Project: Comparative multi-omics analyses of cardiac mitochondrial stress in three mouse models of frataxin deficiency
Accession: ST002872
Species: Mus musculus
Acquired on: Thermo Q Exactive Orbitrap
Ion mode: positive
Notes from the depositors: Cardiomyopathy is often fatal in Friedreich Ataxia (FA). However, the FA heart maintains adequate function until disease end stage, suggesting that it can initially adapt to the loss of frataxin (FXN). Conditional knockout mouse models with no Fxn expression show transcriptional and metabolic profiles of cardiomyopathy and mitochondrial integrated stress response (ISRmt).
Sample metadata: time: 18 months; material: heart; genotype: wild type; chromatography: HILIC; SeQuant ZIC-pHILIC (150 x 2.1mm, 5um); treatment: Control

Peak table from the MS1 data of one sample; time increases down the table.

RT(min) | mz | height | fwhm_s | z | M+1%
8.58 | 197.004 | 4.9e4 | 10 | - | -
8.58 | 182.048 | 4.4e4 | 7 | - | -
8.58 | 208.025 | 4.0e4 | 21 | - | -
8.58 | 130.050 | 4.0e4 | 17 | - | -
8.58 | 168.051 | 4.0e4 | 9 | - | -
8.60 | 86.096 | 1.9e5 | 13 | - | -
8.60 | 124.024 | 1.5e5 | 85 | - | -
8.60 | 197.059 | 1.4e5 | 7 | - | -
8.60 | 242.115 | 1.2e5 | 10 | - | -
8.60 | 369.212 | 8.0e4 | 10 | - | -
8.60 | 241.227 | 5.2e4 | 6 | - | -
8.60 | 215.157 | 5.2e4 | 75 | - | -
8.60 | 126.066 | 5.0e4 | 12 | - | -
8.60 | 392.287 | 4.2e4 | 18 | - | -
8.60 | 185.059 | 4.1e4 | 15 | - | -
8.62 | 181.028 | 3.8e5 | 154 | - | -
8.62 | 115.086 | 4.3e4 | 86 | - | -
8.64 | 146.081 | 1.3e5 | 12 | - | -
8.64 | 173.092 | 1.0e5 | 5 | - | -
8.64 | 146.019 | 7.5e4 | 33 | - | -
8.64 | 138.055 | 5.6e4 | 7 | - | -
8.64 | 186.995 | 5.4e4 | 9 | - | -
8.66 | 247.004 | 2.6e5 | 42 | - | -
8.66 | 206.027 | 2.3e5 | 27 | - | -
8.66 | 166.086 | 1.2e5 | 17 | - | -
8.66 | 227.069 | 8.8e4 | 20 | - | -
8.66 | 166.097 | 7.3e4 | 97 | - | -
8.66 | 80.948 | 5.9e4 | 15 | - | -
8.66 | 85.027 | 5.9e4 | 9 | - | -
8.66 | 120.081 | 5.6e4 | 7 | - | -
8.66 | 316.067 | 5.3e4 | 18 | - | -
8.68 | 329.006 | 1.4e5 | 11 | - | -
8.68 | 144.927 | 9.7e4 | 9 | - | -
8.68 | 189.123 | 8.2e4 | 11 | - | -
8.68 | 151.097 | 6.1e4 | 12 | - | -
8.70 | 162.099 | 2.8e5 | 15 | - | -
8.70 | 390.259 | 1.6e5 | 7 | - | -
8.70 | 224.083 | 3.2e4 | 9 | - | -
8.72 | 122.081 | 2.4e5 | 12 | - | -
8.72 | 103.039 | 1.3e5 | 13 | - | -
8.72 | 343.234 | 9.3e4 | 7 | - | -
8.72 | 100.112 | 7.9e4 | 7 | - | -
8.74 | 200.068 | 1.9e5 | 12 | - | -
8.76 | 161.130 | 5.3e5 | 9 | - | -
8.76 | 506.304 | 3.6e5 | 6 | - | -
8.76 | 345.199 | 3.0e5 | 9 | - | -
8.76 | 319.259 | 2.7e5 | 7 | - | -
8.76 | 484.322 | 1.7e5 | 6 | - | -
8.76 | 285.129 | 1.2e5 | 15 | - | -
8.76 | 162.615 | 8.2e4 | 11 | - | -
8.76 | 305.243 | 3.4e4 | 9 | - | -
8.78 | 182.115 | 2.5e5 | 12 | - | -
8.78 | 144.065 | 1.7e5 | 15 | - | -
8.78 | 307.222 | 1.4e5 | 9 | - | -
8.78 | 85.028 | 9.7e4 | 9 | - | -
8.78 | 101.060 | 5.1e4 | 5 | - | -
8.80 | 102.091 | 2.4e5 | 12 | - | -
8.80 | 212.128 | 1.5e5 | 9 | - | -
8.82 | 263.232 | 4.5e5 | 7 | - | -
8.82 | 244.103 | 7.6e4 | 16 | - | -
8.82 | 176.128 | 5.4e4 | 6 | - | -
8.84 | 207.206 | 4.1e5 | 4 | - | -
8.84 | 221.186 | 1.4e5 | 7 | - | -
8.84 | 159.099 | 6.7e4 | 5 | - | -
8.84 | 104.366 | 4.8e4 | 5 | - | -
8.86 | 243.183 | 4.4e5 | 5 | - | -
8.86 | 245.180 | 1.5e5 | 5 | - | -
8.86 | 270.202 | 8.7e4 | 5 | - | -
8.86 | 389.345 | 5.7e4 | 55 | - | -
8.88 | 148.114 | 2.8e5 | 9 | - | -
8.88 | 147.044 | 1.1e5 | 12 | - | -
8.88 | 164.067 | 8.2e4 | 21 | - | -
8.88 | 94.052 | 5.8e4 | 18 | - | -
8.88 | 80.049 | 5.2e4 | 50 | - | -
8.88 | 224.088 | 4.7e4 | 18 | - | -
8.90 | 123.044 | 1.8e5 | 12 | - | -
8.90 | 327.080 | 1.4e5 | 11 | - | -
8.90 | 119.049 | 1.4e5 | 12 | - | -
8.90 | 368.056 | 1.3e5 | 11 | - | -
8.90 | 207.078 | 1.1e5 | 23 | - | -
8.90 | 241.049 | 6.9e4 | 24 | - | -
8.90 | 140.037 | 6.4e4 | 9 | - | -
8.90 | 437.132 | 4.8e4 | 10 | - | -
8.90 | 147.114 | 4.7e4 | 11 | - | -
8.90 | 489.109 | 3.8e4 | 4 | - | -
8.90 | 159.113 | 3.7e4 | 6 | - | -
8.92 | 165.054 | 5.6e5 | 12 | 1 | 7
8.92 | 226.045 | 4.8e5 | 12 | 1 | 11
8.92 | 305.098 | 1.6e5 | 12 | 1 | 21
8.92 | 286.053 | 9.2e4 | 11 | - | -
8.92 | 265.111 | 6.1e4 | 10 | - | -
8.92 | 199.001 | 5.9e4 | 25 | - | -
8.92 | 248.027 | 5.3e4 | 10 | - | -
8.92 | 264.071 | 4.7e4 | 11 | - | -
8.92 | 148.122 | 3.9e4 | 11 | - | -
8.92 | 284.003 | 3.8e4 | 11 | - | -
8.92 | 429.100 | 3.8e4 | 6 | - | -
8.92 | 179.054 | 3.7e4 | 10 | - | -
8.92 | 139.087 | 3.5e4 | 49 | - | -
8.94 | 144.102 | 2.8e5 | 10 | - | -
8.94 | 109.076 | 1.5e5 | 4 | - | -
8.94 | 291.191 | 1.2e5 | 9 | - | -
8.94 | 118.065 | 7.8e4 | 11 | - | -
8.94 | 316.080 | 6.7e4 | 26 | - | -
8.94 | 146.019 | 5.8e4 | 36 | - | -
8.94 | 140.002 | 4.7e4 | 26 | - | -
8.94 | 200.023 | 4.2e4 | 15 | - | -
8.94 | 407.105 | 3.5e4 | 7 | - | -
8.94 | 223.108 | 3.3e4 | 6 | - | -
8.94 | 242.019 | 3.3e4 | 5 | - | -
8.94 | 223.069 | 3.1e4 | 9 | - | -
8.94 | 207.028 | 3.1e4 | 15 | - | -
8.94 | 208.025 | 2.9e4 | 16 | - | -
8.96 | 100.112 | 1.1e5 | 14 | - | -
8.96 | 207.081 | 5.8e4 | 6 | - | -
8.96 | 308.048 | 4.9e4 | 10 | - | -
8.96 | 182.073 | 3.7e4 | 6 | - | -
8.96 | 181.014 | 3.6e4 | 19 | - | -
8.96 | 246.181 | 3.4e4 | 15 | - | -
8.96 | 223.041 | 3.0e4 | 12 | - | -
8.99 | 201.087 | 1.3e5 | 11 | - | -
8.99 | 198.112 | 8.0e4 | 13 | - | -
8.99 | 351.126 | 3.8e4 | 9 | - | -
8.99 | 136.112 | 3.7e4 | 48 | - | -
8.99 | 261.144 | 3.4e4 | 9 | - | -
8.99 | 186.995 | 3.1e4 | 47 | - | -
8.99 | 164.074 | 3.1e4 | 8 | - | -
9.01 | 109.076 | 2.6e5 | 13 | - | -
9.01 | 140.037 | 1.0e5 | 10 | - | -
9.01 | 180.101 | 3.6e4 | 13 | - | -
9.01 | 102.066 | 3.0e4 | 47 | - | -
9.03 | 95.060 | 4.0e5 | 38 | - | -
9.03 | 134.117 | 8.7e4 | 27 | - | -
9.03 | 244.129 | 7.1e4 | 11 | - | -
9.03 | 156.102 | 5.2e4 | 9 | - | -
9.03 | 126.098 | 4.1e4 | 9 | - | -
9.03 | 226.073 | 3.6e4 | 22 | - | -
9.03 | 249.001 | 3.4e4 | 14 | - | -
9.03 | 202.056 | 2.9e4 | 35 | - | -
9.05 | 161.092 | 5.3e5 | 11 | - | -
9.05 | 84.081 | 1.8e5 | 11 | - | -
9.05 | 127.100 | 7.3e4 | 13 | - | -
9.05 | 176.139 | 7.0e4 | 11 | - | -
9.05 | 122.096 | 4.5e4 | 54 | - | -
9.05 | 131.082 | 3.7e4 | 48 | - | -
9.05 | 141.102 | 3.7e4 | 13 | - | -
9.05 | 122.060 | 3.2e4 | 23 | - | -
9.07 | 189.134 | 1.6e5 | 19 | - | -
9.07 | 213.123 | 6.5e4 | 49 | - | -
9.07 | 134.081 | 6.0e4 | 10 | - | -
9.07 | 276.155 | 5.9e4 | 10 | - | -
9.07 | 117.102 | 3.9e4 | 40 | - | -
9.07 | 205.056 | 3.4e4 | 10 | - | -
9.09 | 180.105 | 9.1e4 | 50 | - | -
9.09 | 203.102 | 7.0e4 | 15 | - | -
9.09 | 170.081 | 5.7e4 | 13 | - | -
9.09 | 192.123 | 4.8e4 | 18 | - | -
9.09 | 231.028 | 3.9e4 | 10 | - | -
9.09 | 334.086 | 3.5e4 | 10 | - | -
9.09 | 180.069 | 3.4e4 | 13 | - | -
9.09 | 272.005 | 3.3e4 | 10 | - | -
9.09 | 254.048 | 3.3e4 | 11 | - | -
9.11 | 214.056 | 2.3e5 | 10 | 1 | 9
9.11 | 121.040 | 6.0e4 | 14 | - | -
9.11 | 293.109 | 5.8e4 | 10 | - | -
9.11 | 315.091 | 4.4e4 | 10 | - | -
9.11 | 340.055 | 4.0e4 | 9 | - | -
9.11 | 252.083 | 3.7e4 | 9 | - | -
9.11 | 192.074 | 3.5e4 | 6 | - | -
9.11 | 362.036 | 3.2e4 | 6 | - | -
9.11 | 383.141 | 3.2e4 | 8 | - | -
9.13 | 171.090 | 3.6e5 | 12 | 1 | 7
9.13 | 170.970 | 2.5e5 | 10 | - | -
9.13 | 88.076 | 2.3e5 | 15 | - | -
9.13 | 96.068 | 8.1e4 | 12 | - | -
9.13 | 211.996 | 6.0e4 | 10 | - | -
9.13 | 318.073 | 5.0e4 | 8 | - | -
9.13 | 186.944 | 3.7e4 | 9 | - | -
9.13 | 339.177 | 3.5e4 | 6 | - | -
9.16 | 107.089 | 2.1e5 | 14 | 1 | 9
9.16 | 153.066 | 1.1e5 | 14 | - | -
9.16 | 381.180 | 6.1e4 | 10 | - | -
9.16 | 125.090 | 4.5e4 | 43 | - | -
9.16 | 382.057 | 3.5e4 | 11 | - | -
9.18 | 170.100 | 1.6e5 | 10 | - | -
9.18 | 248.149 | 9.4e4 | 9 | - | -
9.18 | 838.164 | 3.5e4 | 21 | - | -
9.20 | 157.061 | 3.0e5 | 12 | 1 | 7
9.20 | 122.071 | 1.7e5 | 20 | - | -
9.20 | 178.107 | 1.3e5 | 14 | - | -
9.20 | 140.082 | 8.6e4 | 20 | - | -
9.20 | 168.077 | 8.2e4 | 31 | - | -
9.20 | 127.086 | 8.1e4 | 45 | - | -
9.20 | 113.071 | 7.5e4 | 53 | - | -
9.20 | 146.165 | 7.4e4 | 43 | - | -
9.20 | 159.157 | 5.0e4 | 47 | - | -
9.20 | 386.239 | 3.4e4 | 21 | - | -
9.20 | 70.065 | 3.2e4 | 15 | - | -
9.22 | 116.107 | 1.5e5 | 24 | - | -
9.22 | 154.086 | 7.6e4 | 22 | - | -
9.22 | 147.076 | 7.1e4 | 14 | - | -
9.22 | 444.092 | 4.9e4 | 10 | - | -
9.22 | 141.066 | 4.5e4 | 42 | - | -
9.22 | 417.150 | 4.2e4 | 12 | - | -
9.22 | 129.102 | 3.5e4 | 45 | - | -
9.22 | 96.064 | 3.3e4 | 42 | - | -
9.24 | 219.071 | 1.3e5 | 10 | - | -
9.24 | 146.081 | 6.2e4 | 36 | - | -
9.24 | 288.144 | 3.2e4 | 8 | - | -
9.26 | 213.063 | 6.6e4 | 11 | - | -
9.26 | 204.098 | 3.7e4 | 16 | - | -
9.29 | 282.068 | 7.2e4 | 16 | - | -
9.29 | 225.121 | 6.5e4 | 11 | - | -
9.29 | 235.080 | 6.4e4 | 45 | - | -
9.29 | 277.089 | 5.2e4 | 9 | - | -
9.29 | 131.118 | 4.9e4 | 25 | - | -
9.29 | 112.076 | 4.3e4 | 23 | - | -
9.29 | 263.023 | 4.2e4 | 16 | - | -
9.29 | 304.050 | 3.9e4 | 16 | - | -
9.29 | 285.018 | 3.1e4 | 11 | - | -
9.31 | 203.139 | 3.4e5 | 12 | 1 | 10
9.31 | 203.015 | 3.1e5 | 15 | 1 | 5
9.31 | 250.051 | 1.2e5 | 31 | - | -
9.31 | 143.081 | 6.8e4 | 38 | - | -
9.31 | 378.133 | 5.0e4 | 11 | - | -
9.31 | 236.073 | 4.1e4 | 42 | - | -
9.31 | 155.081 | 4.0e4 | 48 | - | -
9.31 | 345.027 | 3.8e4 | 16 | - | -
9.31 | 260.974 | 3.4e4 | 13 | - | -
9.33 | 130.086 | 6.9e4 | 50 | - | -
9.33 | 307.100 | 5.6e4 | 11 | - | -
9.33 | 165.113 | 5.5e4 | 47 | - | -
9.33 | 218.113 | 3.9e4 | 31 | - | -
9.33 | 162.087 | 3.4e4 | 13 | - | -
9.33 | 238.991 | 3.1e4 | 13 | - | -
9.33 | 128.082 | 3.1e4 | 26 | - | -
9.35 | 205.068 | 2.0e5 | 13 | 1 | 6
9.35 | 174.112 | 1.3e5 | 12 | 1 | 12
9.35 | 112.050 | 3.2e4 | 44 | - | -
9.35 | 140.068 | 3.1e4 | 20 | - | -
9.40 | 282.083 | 5.9e4 | 9 | - | -
9.40 | 170.048 | 4.7e4 | 11 | - | -
9.40 | 280.091 | 4.5e4 | 8 | - | -
9.42 | 117.066 | 2.0e5 | 13 | - | -
9.42 | 191.102 | 4.2e4 | 11 | - | -
9.42 | 207.097 | 3.7e4 | 9 | - | -
9.42 | 100.039 | 3.4e4 | 43 | - | -
9.42 | 120.055 | 3.3e4 | 43 | - | -
9.42 | 230.113 | 2.9e4 | 11 | - | -
9.44 | 127.050 | 2.8e5 | 11 | 1 | 5
9.44 | 90.055 | 2.8e5 | 26 | 1 | 3
9.44 | 385.128 | 2.5e5 | 11 | 1 | 15
9.44 | 144.982 | 1.4e5 | 45 | - | -
9.44 | 263.160 | 8.3e4 | 11 | - | -
9.44 | 151.096 | 7.8e4 | 56 | - | -
9.44 | 146.980 | 6.6e4 | 42 | - | -
9.44 | 190.107 | 6.3e4 | 31 | - | -
9.44 | 177.087 | 4.3e4 | 11 | - | -
9.44 | 260.171 | 4.3e4 | 11 | - | -
9.46 | 245.074 | 3.3e4 | 12 | - | -
9.46 | 368.094 | 3.2e4 | 22 | - | -
9.49 | 126.022 | 8.1e4 | 21 | - | -
9.49 | 393.297 | 4.7e4 | 25 | 1 | 23
9.49 | 157.134 | 3.4e4 | 53 | - | -
9.49 | 205.025 | 2.9e4 | 13 | - | -
9.51 | 183.043 | 3.3e5 | 12 | - | -
9.51 | 112.087 | 3.2e5 | 39 | 1 | 5
9.51 | 74.096 | 2.1e5 | 41 | - | -
9.51 | 90.091 | 1.3e5 | 40 | - | -
9.51 | 156.077 | 1.3e5 | 22 | 1 | 9
9.51 | 129.066 | 1.2e5 | 14 | - | -
9.51 | 103.087 | 1.2e5 | 40 | - | -
9.53 | 188.035 | 1.2e5 | 10 | - | -
9.53 | 227.007 | 1.1e5 | 12 | - | -
9.53 | 120.102 | 6.6e4 | 16 | - | -
9.53 | 174.087 | 6.3e4 | 14 | - | -
9.53 | 198.043 | 3.1e4 | 11 | - | -
9.55 | 252.144 | 7.0e4 | 12 | - | -
9.55 | 210.017 | 6.9e4 | 10 | - | -
9.55 | 288.191 | 5.4e4 | 12 | - | -
9.55 | 99.055 | 5.2e4 | 47 | - | -
9.55 | 270.148 | 4.7e4 | 31 | - | -
9.55 | 405.199 | 3.4e4 | 24 | - | -
9.57 | 206.102 | 1.3e5 | 10 | - | -
9.57 | 247.140 | 6.4e4 | 9 | - | -
9.57 | 292.035 | 4.0e4 | 48 | - | -
9.57 | 149.027 | 3.0e4 | 10 | - | -
9.59 | 457.111 | 1.3e5 | 13 | 1 | 24
9.59 | 186.124 | 1.1e5 | 50 | - | -
9.59 | 166.097 | 6.8e4 | 49 | - | -
9.59 | 172.116 | 6.0e4 | 35 | - | -
9.59 | 758.220 | 3.2e4 | 15 | - | -
9.59 | 88.087 | 3.1e4 | 15 | - | -
9.62 | 276.144 | 3.4e5 | 10 | 1 | 16
9.62 | 276.062 | 1.1e5 | 9 | - | -
9.62 | 148.097 | 1.1e5 | 11 | - | -
9.62 | 267.172 | 5.8e4 | 51 | - | -
9.62 | 248.170 | 5.7e4 | 55 | - | -
9.62 | 241.227 | 3.8e4 | 53 | - | -
9.62 | 167.093 | 3.3e4 | 31 | - | -
9.62 | 112.039 | 3.1e4 | 44 | - | -
9.64 | 124.087 | 4.5e5 | 16 | - | -
9.64 | 254.080 | 3.6e5 | 10 | - | -
9.64 | 264.133 | 8.4e4 | 9 | - | -
9.64 | 298.044 | 5.9e4 | 9 | - | -
9.64 | 239.139 | 4.9e4 | 36 | - | -
9.64 | 221.111 | 4.9e4 | 11 | - | -
9.64 | 229.129 | 4.9e4 | 11 | - | -
9.64 | 422.159 | 4.6e4 | 21 | - | -
9.64 | 111.092 | 4.4e4 | 54 | - | -
9.64 | 277.076 | 4.3e4 | 10 | - | -
9.64 | 83.062 | 3.9e4 | 6 | - | -
9.64 | 852.108 | 3.7e4 | 8 | - | -
9.64 | 392.287 | 3.6e4 | 16 | - | -
9.64 | 536.164 | 3.4e4 | 25 | - | -
9.66 | 808.145 | 4.4e5 | 10 | 1 | 36
9.66 | 276.191 | 4.4e5 | 11 | 1 | 16
9.66 | 213.098 | 2.5e5 | 67 | - | -
9.66 | 830.127 | 1.6e5 | 7 | 1 | 42
9.66 | 214.091 | 1.4e5 | 82 | - | -
9.66 | 210.054 | 7.8e4 | 9 | - | -
9.66 | 180.159 | 6.7e4 | 54 | - | -
9.66 | 236.069 | 6.0e4 | 6 | - | -
9.66 | 237.054 | 5.7e4 | 9 | - | -
9.66 | 195.123 | 4.9e4 | 44 | - | -
9.66 | 348.070 | 4.6e4 | 9 | - | -
9.66 | 152.071 | 4.5e4 | 51 | - | -
9.66 | 369.224 | 4.2e4 | 10 | - | -
9.66 | 227.060 | 3.8e4 | 13 | - | -
9.68 | 176.040 | 3.4e5 | 9 | - | -
9.68 | 230.140 | 1.2e5 | 53 | - | -
9.68 | 290.159 | 7.4e4 | 7 | - | -
9.68 | 304.175 | 6.4e4 | 12 | - | -
9.68 | 329.092 | 4.7e4 | 6 | - | -
9.68 | 228.232 | 4.5e4 | 21 | - | -
9.68 | 236.049 | 4.2e4 | 4 | - | -
9.68 | 216.033 | 4.1e4 | 6 | - | -
9.68 | 151.087 | 3.9e4 | 21 | - | -
9.68 | 181.014 | 3.9e4 | 9 | - | -
9.68 | 186.185 | 3.7e4 | 53 | - | -
9.70 | 101.071 | 1.4e5 | 53 | - | -
9.70 | 72.055 | 1.4e5 | 7 | - | -
9.70 | 939.213 | 1.1e5 | 7 | - | -
9.70 | 87.350 | 9.4e4 | 10 | - | -
9.70 | 263.111 | 8.7e4 | 13 | - | -
9.70 | 131.162 | 8.1e4 | 60 | - | -
9.70 | 354.284 | 7.8e4 | 14 | - | -
9.70 | 198.089 | 7.8e4 | 9 | - | -
9.70 | 365.146 | 6.8e4 | 7 | - | -
9.70 | 137.065 | 4.3e4 | 49 | - | -
9.70 | 118.065 | 4.3e4 | 5 | - | -
9.72 | 307.109 | 1.6e5 | 6 | - | -
9.72 | 240.096 | 1.3e5 | 54 | - | -
9.72 | 344.168 | 1.2e5 | 10 | - | -
9.72 | 215.157 | 6.9e4 | 20 | - | -
9.72 | 205.118 | 5.6e4 | 6 | - | -
9.72 | 213.160 | 5.5e4 | 46 | - | -
9.72 | 87.349 | 3.6e4 | 10 | - | -
9.74 | 917.232 | 2.8e5 | 7 | 1 | 33
9.74 | 438.179 | 9.3e4 | 6 | - | -
9.74 | 372.198 | 8.3e4 | 5 | - | -
9.74 | 411.161 | 7.0e4 | 5 | - | -
9.74 | 416.184 | 5.3e4 | 8 | - | -
9.76 | 247.166 | 4.6e5 | 55 | - | -
9.76 | 137.046 | 1.0e5 | 58 | - | -
9.76 | 605.302 | 9.5e4 | 5 | - | -
9.76 | 137.071 | 8.5e4 | 14 | - | -
9.76 | 169.079 | 7.9e4 | 65 | - | -
9.78 | 72.055 | 2.8e5 | 5 | - | -
9.78 | 296.065 | 8.3e4 | 12 | - | -
9.78 | 199.180 | 8.2e4 | 31 | - | -
9.78 | 125.107 | 6.9e4 | 51 | - | -
9.80 | 542.230 | 1.4e5 | 11 | - | -
9.80 | 177.074 | 1.4e5 | 25 | - | -
9.80 | 515.212 | 8.2e4 | 6 | - | -
9.82 | 87.079 | 3.2e5 | 11 | - | -
9.82 | 132.038 | 2.6e5 | 11 | - | -
9.82 | 259.107 | 1.1e5 | 10 | - | -
9.84 | 132.090 | 3.8e5 | 24 | - | -
9.84 | 184.073 | 2.5e5 | 11 | - | -
9.86 | 520.249 | 5.1e5 | 11 | - | -
9.86 | 72.055 | 5.1e5 | 5 | - | -
9.86 | 132.115 | 4.7e5 | 10 | - | -
9.86 | 132.100 | 4.5e5 | 7 | - | -
9.86 | 651.319 | 3.8e5 | 12 | 1 | 25
9.86 | 132.097 | 3.6e5 | 17 | - | -
9.86 | 132.053 | 3.6e5 | 17 | - | -
9.86 | 787.924 | 2.7e5 | 13 | - | -
9.86 | 255.093 | 2.3e5 | 18 | - | -
9.86 | 128.070 | 1.6e5 | 11 | - | -
9.86 | 853.959 | 1.4e5 | 11 | - | -
9.88 | 547.267 | 3.3e5 | 15 | - | -
9.88 | 170.033 | 3.1e5 | 24 | - | -
9.88 | 919.493 | 2.3e5 | 11 | - | -
9.88 | 995.018 | 8.0e4 | 17 | - | -
9.88 | 864.949 | 7.0e4 | 5 | - | -
9.90 | 263.165 | 3.1e5 | 12 | - | -
9.90 | 578.416 | 2.5e5 | 11 | - | -
9.90 | 87.055 | 2.5e5 | 11 | - | -
9.90 | 929.986 | 1.1e5 | 10 | - | -
